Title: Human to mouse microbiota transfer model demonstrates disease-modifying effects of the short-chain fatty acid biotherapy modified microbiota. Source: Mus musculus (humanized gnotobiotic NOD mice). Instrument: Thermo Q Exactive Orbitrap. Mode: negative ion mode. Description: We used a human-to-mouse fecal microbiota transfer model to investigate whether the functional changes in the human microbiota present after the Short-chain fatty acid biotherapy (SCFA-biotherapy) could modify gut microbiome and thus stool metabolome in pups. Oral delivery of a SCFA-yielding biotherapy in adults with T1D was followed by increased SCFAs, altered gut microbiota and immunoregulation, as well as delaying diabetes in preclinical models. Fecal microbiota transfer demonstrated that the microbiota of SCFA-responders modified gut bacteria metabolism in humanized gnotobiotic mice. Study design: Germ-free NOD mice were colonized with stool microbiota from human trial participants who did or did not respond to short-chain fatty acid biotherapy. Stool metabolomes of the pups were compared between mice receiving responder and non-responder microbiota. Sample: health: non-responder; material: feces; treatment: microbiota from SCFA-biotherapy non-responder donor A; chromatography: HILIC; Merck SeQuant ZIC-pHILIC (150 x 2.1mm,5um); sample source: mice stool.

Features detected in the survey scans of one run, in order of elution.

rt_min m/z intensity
12.30 207.0078 2.6e5
12.32 333.1453 1.0e6
12.32 180.0592 6.2e5
12.32 387.1404 5.9e5
12.32 290.0436 4.4e5
12.32 181.0174 4.2e5
12.32 321.1011 3.0e5
12.32 326.0876 2.9e5
12.32 201.0872 2.9e5
12.32 156.0664 2.5e5
12.33 160.0612 1.9e6
12.33 101.0240 8.7e5
12.33 258.0611 7.3e5
12.33 290.1147 5.7e5
12.35 205.0826 7.7e5
12.35 450.1606 3.8e5
12.35 132.0664 3.7e5
12.35 152.0020 3.0e5
12.35 412.1467 2.7e5
12.36 320.0982 1.5e6
12.36 603.1637 5.5e5
12.36 290.1412 4.1e5
12.36 355.1625 2.8e5
12.38 210.0770 8.3e5
12.38 272.1247 7.5e5
12.38 398.1308 7.3e5
12.38 373.2082 4.4e5
12.38 313.0732 4.3e5
12.38 304.0409 3.4e5
12.38 188.0926 2.7e5
12.38 243.0170 2.6e5
12.39 165.0401 2.6e6
12.39 122.0853 1.7e6
12.39 209.0121 5.6e5
12.39 315.1192 5.3e5
12.39 201.0598 4.3e5
12.39 290.1315 3.9e5
12.39 582.1843 3.8e5
12.39 293.0704 2.6e5
12.41 290.1217 9.8e5
12.41 204.0511 6.3e5
12.41 614.1912 5.1e5
12.41 309.0607 4.0e5
12.41 294.0590 3.6e5
12.44 216.0986 2.3e6
12.44 255.0703 1.4e6
12.44 581.1821 1.3e6
12.44 495.1456 7.7e5
12.44 334.0515 6.3e5
12.44 220.0723 5.1e5
12.44 273.1452 3.9e5
12.44 368.1005 3.1e5
12.44 185.0928 2.9e5
12.44 273.0829 2.8e5
12.44 605.1796 2.6e5
12.44 129.0383 2.5e5
12.45 312.0697 2.4e6
12.45 150.0168 7.2e5
12.45 137.0353 6.3e5
12.45 244.0202 6.3e5
12.45 507.1926 4.4e5
12.45 396.0512 4.2e5
12.45 238.1081 3.9e5
12.45 155.0347 3.4e5
12.45 329.0859 2.9e5
12.45 253.1190 2.6e5
12.47 94.9803 2.0e6
12.47 282.0591 9.2e5
12.47 417.1289 4.7e5
12.47 152.9861 4.7e5
12.47 401.1664 4.5e5
12.47 335.0559 3.5e5
12.47 267.0906 3.3e5
12.47 515.2826 2.7e5
12.47 171.0660 2.6e5
12.48 278.0877 1.5e6
12.48 290.0607 8.6e5
12.48 187.1085 8.1e5
12.48 202.0354 7.2e5
12.48 114.0194 4.6e5
12.48 381.0274 4.1e5
12.48 197.0559 3.5e5
12.48 87.0086 3.2e5
12.48 276.0490 3.2e5
12.50 185.0121 8.7e5
12.50 150.0419 7.4e5
12.50 458.1525 2.9e5
12.50 173.0452 2.7e5
12.50 364.1166 2.5e5
12.51 180.0775 2.2e6
12.51 212.0559 1.1e6
12.51 594.2135 6.0e5
12.51 191.0195 4.8e5
12.51 208.0611 4.5e5
12.51 261.0872 3.7e5
12.53 136.0877 1.2e6
12.53 233.1026 1.1e6
12.53 583.1974 6.4e5
12.53 315.0876 4.4e5
12.53 256.1186 3.4e5
12.53 431.1175 3.1e5
12.54 165.0765 1.8e6
12.54 200.0673 1.6e6
12.54 361.1254 1.3e6
12.54 359.1927 4.2e5
12.54 174.0405 3.0e5
12.54 518.1174 2.9e5
12.54 264.1087 2.9e5
12.54 385.1607 2.6e5
12.56 341.1462 1.2e6
12.56 228.0987 9.7e5
12.56 89.0240 5.2e5
12.56 366.1394 3.1e5
12.56 332.1460 2.7e5
12.56 203.9968 2.5e5
12.57 365.1348 6.4e5
12.57 202.0599 5.3e5
12.57 226.9997 4.2e5
12.57 406.0739 2.5e5
12.57 150.0556 2.5e5
12.59 258.0977 1.0e6
12.59 213.0878 7.2e5
12.59 218.1032 3.4e5
12.59 350.1084 3.2e5
12.59 144.9574 3.0e5
12.60 300.1199 2.6e6
12.60 220.0824 8.4e5
12.60 249.0048 7.9e5
12.60 159.0408 7.0e5
12.60 234.0977 6.1e5
12.60 171.0773 4.4e5
12.60 333.0280 3.9e5
12.60 379.1497 3.6e5
12.60 206.9967 3.4e5
12.60 679.3575 3.2e5
12.60 275.0227 3.1e5
12.60 531.1488 2.8e5
12.62 242.0665 9.7e5
12.62 158.0820 6.8e5
12.62 266.0778 6.5e5
12.62 132.0300 6.5e5
12.62 336.0676 4.5e5
12.62 470.1503 4.1e5
12.62 243.0983 3.6e5
12.62 322.1005 3.5e5
12.62 520.1326 3.3e5
12.62 281.1255 2.9e5
12.62 162.0192 2.6e5
12.63 314.0855 2.1e6
12.63 94.9804 1.9e6
12.63 175.0719 9.8e5
12.63 391.1359 7.0e5
12.63 272.1336 6.6e5
12.63 371.1564 2.8e5
12.63 174.9681 2.7e5
12.65 252.0875 1.0e6
12.65 389.1054 8.7e5
12.65 330.1311 3.9e5
12.65 431.0230 3.6e5
12.65 343.1623 3.0e5
12.65 165.0666 2.8e5
12.65 377.1077 2.8e5
12.66 330.0607 1.3e6
12.66 337.1135 1.2e6
12.66 140.9779 1.2e6
12.66 257.0777 9.4e5
12.66 287.0524 6.6e5
12.66 160.0977 4.6e5
12.66 155.0018 4.5e5
12.66 296.1002 3.6e5
12.66 160.0401 3.5e5
12.68 101.0241 1.8e6
12.68 168.0775 9.2e5
12.68 276.1384 8.6e5
12.68 120.0696 8.0e5
12.68 281.0878 7.7e5
12.68 297.1203 5.3e5
12.68 289.1403 4.1e5
12.68 213.0072 4.0e5
12.68 182.0127 3.8e5
12.68 194.0820 3.6e5
12.68 130.0507 3.3e5
12.68 367.1059 3.1e5
12.68 242.0525 2.9e5
12.68 375.1402 2.9e5
12.68 157.0504 2.5e5
12.69 175.0609 2.4e6
12.69 268.0822 1.5e6
12.69 282.0836 1.3e6
12.69 448.1079 1.3e6
12.69 245.0429 8.4e5
12.69 119.0347 7.1e5
12.69 151.0609 7.0e5
12.69 228.0621 5.2e5
12.71 303.1193 2.3e6
12.71 201.0768 8.4e5
12.71 288.0717 5.6e5
12.71 287.1247 5.5e5
12.71 173.0646 5.2e5
12.71 511.2507 4.4e5
12.73 191.0558 1.6e6
12.73 325.1005 7.8e5
12.73 360.1599 7.6e5
12.73 321.0282 3.8e5
12.74 154.0619 1.2e6
12.74 206.9496 1.1e6
12.74 381.1390 5.7e5
12.74 339.0717 5.3e5
12.74 234.0360 3.7e5
12.74 217.0292 3.5e5
12.74 255.0983 3.1e5
12.74 323.0794 3.0e5
12.76 273.1088 1.1e6
12.76 215.0325 9.7e5
12.76 136.0330 6.7e5
12.76 339.0940 5.1e5
12.76 220.0283 3.4e5
12.76 321.0648 2.7e5
12.77 347.1106 1.2e6
12.77 194.0432 1.1e6
12.77 196.0723 7.0e5
12.77 156.0776 5.0e5
12.77 341.0885 3.5e5
12.79 122.0245 1.1e6
12.79 225.0492 3.5e5
12.79 199.0277 2.5e5
12.79 289.0554 2.5e5
12.80 152.0827 3.7e5
12.82 162.9598 1.9e6
12.82 283.0933 7.2e5
12.82 373.1251 5.4e5
12.82 387.2237 4.6e5
12.82 184.0976 3.5e5
12.83 405.0703 1.4e6
12.83 315.2033 8.8e5
12.83 154.0144 7.9e5
12.83 302.0877 7.8e5
12.83 299.0880 6.7e5
12.83 118.0508 6.1e5
12.83 275.0893 5.3e5
12.83 161.0561 3.7e5
12.83 298.1048 3.5e5
12.83 345.1663 2.9e5
12.85 167.0130 1.0e6
12.85 449.1307 9.5e5
12.85 224.0672 4.4e5
12.86 166.9571 2.4e6
12.86 162.0769 7.3e5
12.86 295.0676 3.9e5
12.88 193.0714 9.2e5
12.88 221.0453 3.2e5
12.88 255.0621 2.8e5
12.89 271.0816 6.1e5
12.89 110.0245 2.6e5
12.91 217.0461 2.0e6
12.91 228.9315 1.4e6
12.91 311.0763 4.0e5
12.91 148.0766 2.7e5
12.92 288.1220 1.1e6
12.92 348.0809 5.5e5
12.92 294.9033 3.6e5
12.92 145.9834 3.2e5
12.94 284.0442 9.1e5
12.94 183.0275 3.2e5
12.94 85.0292 3.1e5
12.94 126.9048 2.8e5
12.94 282.1095 2.5e5
12.95 158.1184 1.5e6
12.95 245.1138 1.1e6
12.95 319.1143 5.0e5
12.95 263.0967 4.4e5
12.95 99.0449 3.8e5
12.95 241.0713 2.6e5
12.97 220.1187 2.0e6
12.97 167.0208 9.4e5
12.97 307.0968 4.0e5
12.98 94.9804 1.9e6
12.98 239.0559 1.4e6
12.98 267.0720 1.3e6
12.98 152.9956 1.2e6
12.98 289.0694 4.0e5
12.98 283.0456 3.5e5
13.00 362.1828 1.5e6
13.00 468.1721 5.9e5
13.00 185.0123 5.1e5
13.00 387.1511 2.8e5
13.00 545.1706 2.6e5
13.01 202.0484 2.3e6
13.01 113.0355 1.2e6
13.01 239.0766 6.6e5
13.01 713.4722 3.7e5
13.01 167.9970 3.2e5
13.01 230.1142 3.2e5
13.01 187.0225 2.6e5
13.01 195.0385 2.4e5
13.03 190.0935 8.6e5
13.03 132.0664 4.9e5
13.03 343.0312 4.1e5
13.04 197.0453 7.3e5
13.06 144.0664 1.1e6
13.06 242.0410 6.0e5
13.06 327.1557 2.8e5
13.06 267.0965 2.8e5
13.06 378.1398 2.7e5
13.06 307.0662 2.6e5
13.07 296.0871 7.7e5
13.07 145.0616 7.7e5
13.07 450.1252 3.3e5
13.07 384.1645 3.1e5
13.07 363.1861 3.1e5
13.07 223.0223 2.7e5
13.07 358.1134 2.6e5
13.07 345.1078 2.4e5
13.09 211.0278 3.7e5
13.10 258.1085 1.2e6
13.10 226.0107 2.7e5
13.10 318.0669 2.6e5
13.10 413.1068 2.5e5
13.10 256.1186 2.5e5
13.12 201.0400 1.9e6
13.12 275.0761 7.5e5
13.12 232.0934 4.3e5
13.12 201.0879 4.1e5
13.12 279.0721 3.2e5
13.13 312.0944 2.6e6
13.13 202.0830 6.1e5
13.13 429.1460 3.5e5
13.13 276.0720 2.5e5
13.15 173.0928 7.6e5
13.15 288.0812 3.8e5
13.15 346.1132 2.8e5
13.15 253.0823 2.5e5
13.16 140.9654 3.8e5
13.18 279.1347 2.6e5
13.20 210.0439 2.1e6
13.20 180.9810 1.5e6
13.20 256.0937 5.8e5
13.20 313.0956 4.8e5
13.20 234.0614 3.2e5
13.20 283.0791 2.7e5
13.21 182.9965 7.9e5
13.21 209.0453 7.8e5
13.21 359.0748 5.2e5
13.21 256.0591 5.0e5
13.21 411.0574 4.0e5
13.23 164.0387 1.1e6
13.23 300.0715 4.5e5
13.23 222.9146 3.6e5
13.23 297.0835 2.9e5
13.24 244.0457 7.9e5
13.24 403.1024 5.8e5
13.24 377.1077 4.1e5
13.24 165.0548 3.9e5
13.26 272.1726 1.0e6
13.26 207.0506 5.9e5
13.26 386.1292 2.5e5
13.27 321.0809 6.1e5
13.27 115.0035 4.8e5
13.27 359.0959 3.1e5
13.27 489.1454 2.9e5
13.27 677.2124 2.5e5
13.29 428.1421 1.4e6
13.29 352.1249 4.6e5
13.29 340.1132 3.2e5
13.30 202.0719 1.7e6
13.30 285.1090 6.7e5
13.30 335.1227 5.1e5
13.30 343.1022 5.1e5
13.30 299.1362 4.7e5
13.30 311.0996 3.5e5
13.32 232.0823 1.9e6
13.32 221.0123 6.8e5
13.32 365.1346 2.5e5
13.33 244.1663 1.8e6
13.33 174.0769 1.2e6
13.33 330.0802 5.3e5
13.33 378.1664 3.4e5
13.33 236.0570 3.3e5
13.33 87.0086 3.1e5
13.35 335.0787 3.1e5
13.35 399.1507 2.8e5
13.36 289.0922 5.3e5
13.36 329.0866 2.7e5
13.38 295.1033 1.6e6
13.38 317.0851 2.8e5
13.38 264.0543 2.6e5
13.39 156.9429 9.3e5
13.39 137.9865 5.6e5
13.39 189.0766 4.0e5
13.39 279.0958 3.0e5
13.41 324.1013 6.9e5
13.41 225.0599 3.1e5
13.41 368.0442 2.6e5
13.41 192.0876 2.6e5
13.42 257.1139 2.2e6
13.42 334.0774 1.5e6
13.42 205.0828 4.4e5
13.42 207.0296 3.5e5
13.44 318.1303 2.0e6
13.44 440.2546 1.1e6
